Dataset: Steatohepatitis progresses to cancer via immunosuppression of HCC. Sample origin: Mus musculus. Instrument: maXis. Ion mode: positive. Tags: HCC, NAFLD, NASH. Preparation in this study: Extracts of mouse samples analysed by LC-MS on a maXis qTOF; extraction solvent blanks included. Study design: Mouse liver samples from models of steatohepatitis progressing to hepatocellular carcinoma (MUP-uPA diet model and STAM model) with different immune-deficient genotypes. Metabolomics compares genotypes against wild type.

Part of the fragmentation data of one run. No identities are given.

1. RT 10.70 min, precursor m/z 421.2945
mass,rel. int.
421.2934,999
419.3539,42
419.3241,34
403.3298,30
381.3022,29
341.3046,23
152.0553,21
360.2115,18
359.3211,18
359.2965,16
206.0966,15
339.2786,15
151.0989,15
268.2737,15
346.2394,15
374.3495,15
405.3444,15
155.1050,14
243.1755,14
175.1031,13
197.1461,13
312.2794,13
249.2551,13
135.0215,12
171.1440,12
295.2218,12
372.2524,12
357.2763,11
363.3274,11
375.2992,11
391.3376,11
405.3983,11
166.0875,11
305.2448,11
330.2821,11
373.2880,11

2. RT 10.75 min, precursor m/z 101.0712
mass,rel. int.
101.0710,999
100.0756,305

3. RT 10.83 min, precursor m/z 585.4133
mass,rel. int.
585.4123,999
583.4026,160
299.1410,56
582.4275,39
583.4791,35
569.4142,32
547.4433,27
582.3740,25
567.4213,21
267.2010,21
548.4431,21
104.1057,19
529.3700,19
460.4040,16
167.1139,16
379.3331,16
571.4249,15
289.1808,13
523.3810,13
564.4918,13
317.2525,13
231.2162,13
290.1856,13
297.2110,13
318.2115,12
549.4153,12
243.8240,12
564.4338,12
292.2559,12
300.1523,12
291.2190,11
200.1518,11
203.1458,11
447.3473,11
571.3622,11
114.1068,11

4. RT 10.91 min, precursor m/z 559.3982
mass,rel. int.
557.3816,999
559.3969,988
427.3395,291
557.4580,191
539.3797,89
428.3404,76
279.2669,73
540.3936,71
339.2874,47
280.2781,47
556.3765,46
101.0679,43
137.1323,41

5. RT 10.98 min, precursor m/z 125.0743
mass,rel. int.
84.0643,999
84.0838,845
80.0506,717

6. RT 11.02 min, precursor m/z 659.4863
mass,rel. int.
659.4846,999
657.4692,546
657.5413,328
656.5381,109
307.2686,97
656.4480,81
495.2654,70
657.4106,69
641.4733,67
383.1398,60
524.4996,59
639.4657,58
184.0745,56
439.2052,56
551.3315,54
643.4623,46
441.3396,46
657.3721,44
118.0884,42
655.5218,42
639.5161,39
489.3922,39
422.3186,36
95.0848,32
523.2994,32
215.1785,31
251.0503,31
500.3952,31
148.0052,30
400.2678,29
321.1665,27
327.0886,27
101.0971,27
608.3890,27
312.2873,26
480.4968,26

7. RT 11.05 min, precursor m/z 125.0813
mass,rel. int.
120.9825,999
116.9692,906
84.9582,650
115.9674,488

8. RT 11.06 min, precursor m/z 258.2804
mass,rel. int.
258.2783,999
148.0904,93
95.0833,84
85.0971,81
88.0741,68
232.1775,68
171.0925,59
183.9708,56
209.1090,44

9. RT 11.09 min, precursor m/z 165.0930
mass,rel. int.
165.0928,999
124.0858,131
120.0811,106
123.0821,72
81.0664,57
125.9895,57
107.0646,51
119.0875,51
125.0920,46
137.0971,44
148.0894,39

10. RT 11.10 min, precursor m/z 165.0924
mass,rel. int.
165.0929,999
120.0798,124
137.0923,71
93.0446,57
122.0848,42
124.0876,38
102.9746,34
84.9516,24

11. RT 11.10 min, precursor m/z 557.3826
mass,rel. int.
557.3821,999
555.3600,117
191.1048,42
519.4035,33
521.4321,32
175.1556,30
429.3502,30
135.1175,25
197.0862,25
149.0983,24
257.1626,23
520.4119,23
290.1808,22
541.4656,22
183.1212,22
427.3401,22
554.4070,21
555.4458,21
187.1503,20
541.4094,20
279.2719,20
539.4434,20
430.3557,19
219.1018,19
305.2522,19
426.3610,19
490.3875,19
509.3915,19
177.1675,18
125.0992,18
352.3184,18
554.5621,17
457.2931,17
161.1013,16
180.0618,16
337.8778,16

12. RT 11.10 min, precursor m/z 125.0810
mass,rel. int.
125.0787,999
81.0265,198
116.9716,141
107.0596,113
108.0432,107
115.9673,102

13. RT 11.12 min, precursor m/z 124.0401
mass,rel. int.
124.0413,999
107.0615,39

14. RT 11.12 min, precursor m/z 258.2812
mass,rel. int.
258.2823,999
117.0223,72
184.1803,57
212.0708,53
135.0915,47
177.0779,45
125.0742,39

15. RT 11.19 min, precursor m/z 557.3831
mass,rel. int.
557.3840,999
555.4009,59
555.3701,44
555.4441,44
226.0515,43
429.3475,41
219.1038,39
189.1288,39
541.4117,35
439.3426,27
191.1814,26
305.2531,23
459.3026,23
117.0721,23
289.1871,23
149.0935,22
521.4161,22
281.2557,22
349.3086,21
391.3607,20
474.3778,20
293.2479,20
83.0879,19
323.2944,19
307.1731,18
155.1063,18
279.2380,18
385.2899,18
509.3892,18
115.0779,17
554.4286,17
149.1358,17
151.1477,17
191.1001,17
320.2409,17
554.4052,17

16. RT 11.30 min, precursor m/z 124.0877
mass,rel. int.
124.0870,999
80.0467,38

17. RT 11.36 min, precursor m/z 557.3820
mass,rel. int.
557.3812,999
219.1017,41
555.4366,40
554.4240,25
121.1020,25
413.3124,24
199.1531,23
359.2945,22
554.5269,22
555.2995,22
305.2451,21
554.3608,21
95.0856,19
279.2360,19
554.8785,19
79.0527,18
251.0954,17
173.1391,16
168.0860,15
387.3283,15
221.1547,15
234.1653,15
168.0127,14
219.1374,14
268.1906,14
299.1687,14
233.1937,14
275.1441,14
119.0877,13
344.1572,13
286.2495,13
422.3315,13
496.4104,13
554.4634,13
190.1347,12
237.1893,12

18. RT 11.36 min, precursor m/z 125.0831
mass,rel. int.
125.0800,999
83.0600,79

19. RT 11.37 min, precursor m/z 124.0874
mass,rel. int.
124.0878,999
83.0622,48

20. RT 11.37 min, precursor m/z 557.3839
mass,rel. int.
557.3823,999
555.3953,41
554.3743,35
95.0857,27
233.1189,25
220.1091,23
521.4249,23
149.1321,20
215.1927,20
219.0980,19
180.0777,18
277.2151,18
167.0689,17
555.4797,17
219.2178,16
135.1198,16
524.4577,16
554.5378,16
421.3343,15
133.1043,14
141.0394,14
205.1976,14
554.4387,14
361.2437,14
362.3192,14
537.4303,14
137.1312,13
199.1519,13
221.1566,13
251.0888,13
371.2905,13
264.2673,13
267.1914,13
289.2486,13
282.2790,12
289.1724,12

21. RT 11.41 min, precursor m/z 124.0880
mass,rel. int.
124.0881,999
124.0394,878
123.0936,46
123.0758,28

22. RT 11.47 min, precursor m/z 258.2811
mass,rel. int.
258.2831,999
89.0621,182
100.1209,150
188.1014,145
117.0924,141
229.2193,141
256.2110,141
136.0011,123
247.2271,118
221.2142,114
213.1028,100
174.0616,95
201.1152,95
215.1810,91
247.7470,59

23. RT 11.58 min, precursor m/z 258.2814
mass,rel. int.
258.2830,999
222.1868,68
230.2310,68

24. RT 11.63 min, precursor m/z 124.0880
mass,rel. int.
124.0878,999
96.0421,28

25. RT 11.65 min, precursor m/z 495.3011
mass,rel. int.
495.3026,999
493.3902,59
184.0721,44
492.4081,34
95.0865,32
251.1999,31
264.1593,31
492.8318,30
173.1168,29
164.1545,28
258.1077,25
339.2875,24
279.2276,23
394.7532,23
287.2017,22
163.0763,21
343.8684,21
150.0993,20
411.3920,20
477.3810,20
493.3226,20
281.2492,20
141.0919,19
153.1294,19
471.3392,19
85.1022,18
160.1283,18
182.1513,18
201.1646,18
449.4341,18
82.0728,17
97.1005,17
111.0469,17
199.1330,17
221.2206,17
225.0848,17

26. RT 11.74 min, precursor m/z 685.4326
mass,rel. int.
685.4357,999
643.2917,291
184.0750,210
683.4854,185
683.5311,82
644.2907,73
682.5408,52
132.1085,38
665.4586,37
299.1383,36
307.2599,31
311.2608,31
664.4604,31
306.2877,29
404.2918,29
666.5504,29
507.3357,28
682.4655,28
209.1646,27
515.4102,27
189.1387,26
629.5148,26
280.2484,26
201.1697,25
309.2477,25
132.8771,24
255.2227,24
305.2368,24
645.3204,24
139.1137,23
171.1193,23
175.1491,23
607.0246,23
644.3961,23
683.3938,22
167.0977,21

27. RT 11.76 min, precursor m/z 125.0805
mass,rel. int.
125.0837,999
84.0434,338
77.0227,215

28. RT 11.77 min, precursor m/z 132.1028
mass,rel. int.
132.1043,999
86.0958,927
86.0588,64
90.0541,49
87.0913,39

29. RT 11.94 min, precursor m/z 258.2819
mass,rel. int.
258.2832,999
171.0836,105
240.0810,70
85.1022,65
147.1082,56
161.1339,56
212.1087,42
241.1008,42
256.2636,37

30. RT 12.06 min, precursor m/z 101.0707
mass,rel. int.
101.0705,999
88.9965,70

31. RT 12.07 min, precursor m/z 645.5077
mass,rel. int.
645.5026,999
643.4885,846
642.4738,388
627.5049,66
133.0995,60
347.2578,56
599.4558,56
125.0992,55
643.4039,55
137.1347,54
625.4763,50
597.4509,47
628.5142,47
517.4183,45
153.1245,44
99.0807,43
305.2473,43
161.1318,42
187.1463,42
307.2614,41
587.4955,40
398.2316,39
149.0975,38
611.4912,37
419.3799,36
642.5720,36
145.1096,35
172.1240,35

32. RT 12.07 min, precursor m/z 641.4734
mass,rel. int.
641.4734,999
639.4598,217
627.4797,49
307.2592,39
638.4359,39
604.5097,36
123.1177,35
125.0998,35
223.1749,33
638.4970,32
175.1131,31
137.1264,30
217.1993,30
278.2168,28
275.2021,27
263.1628,26
131.0888,24
391.3614,24
489.3844,24
233.1194,23
372.3456,23
333.1983,22
145.1002,21
416.2068,21
469.3478,21
315.2091,21
405.3045,21
606.5243,21
247.1362,20
289.2286,20
491.4161,20
99.0801,20
137.0721,20
279.2378,20
524.7485,20
581.4689,20

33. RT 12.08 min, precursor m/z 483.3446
mass,rel. int.
483.3440,999
480.5509,644
481.5510,279
437.3427,137
468.3228,63
469.3238,59
326.2845,35
464.4455,31

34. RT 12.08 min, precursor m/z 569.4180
mass,rel. int.
569.4183,999
264.2687,589
567.4034,589
548.5399,453
549.5451,238
265.2719,195
282.2807,140
252.2662,88
308.2184,72
550.5423,72
191.1086,62
318.2150,54
530.5239,54
566.4866,54
567.4740,53
291.1931,52
346.2431,49
149.0996,46
548.4967,46
292.3018,45
163.1510,44
566.5340,41
293.3042,38
531.4363,38
542.4903,38
403.3051,35
183.1287,33
253.2697,32
324.2592,32
485.4039,31
408.3109,28
233.1509,28
189.1255,27
287.1630,27
227.1605,26
117.0771,25

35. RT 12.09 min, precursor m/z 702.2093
mass,rel. int.
355.0726,999
184.0740,993
371.1019,960
699.5078,954
223.0642,629
445.1192,464
225.0436,460
299.0626,403
429.0921,398
700.4885,337
699.5927,321
301.0631,217
446.1318,217
359.0265,196
300.0601,194
267.0061,178
281.0529,174
167.0553,166
357.0648,161
360.0324,157
373.0959,155
372.1136,131
297.0836,129
356.0787,127
125.0032,121
361.0273,121
447.1157,120
504.4759,118
115.0763,114
415.0347,114
149.0498,110
700.6041,108
267.1842,104
430.0916,104
185.0811,102
157.1230,100

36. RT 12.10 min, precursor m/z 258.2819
mass,rel. int.
258.2799,999
226.0200,86
167.1500,82
134.0713,79
159.1130,79
199.0995,79
239.1697,79
194.0911,76
116.0719,67
165.1004,63
147.1129,57

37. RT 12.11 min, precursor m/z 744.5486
mass,rel. int.
184.0748,999
603.5358,577
744.5533,290
604.5352,219
741.5435,129
742.5581,87
125.0011,61
347.2586,61
740.5790,56
185.0811,49
741.6240,46
175.1339,43

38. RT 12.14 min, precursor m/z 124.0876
mass,rel. int.
124.0391,999
124.0872,327
123.0916,139
123.0648,71
124.1120,45

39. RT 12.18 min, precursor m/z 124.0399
mass,rel. int.
124.0401,999
124.0890,664
123.0908,117
123.9640,73
124.1613,38

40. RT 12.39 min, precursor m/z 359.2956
mass,rel. int.
359.2928,999
161.1340,102
184.0712,59
264.2834,52
357.2380,43
215.1892,41
193.2040,38
320.3225,36
266.2564,32
274.1827,32
354.7775,29
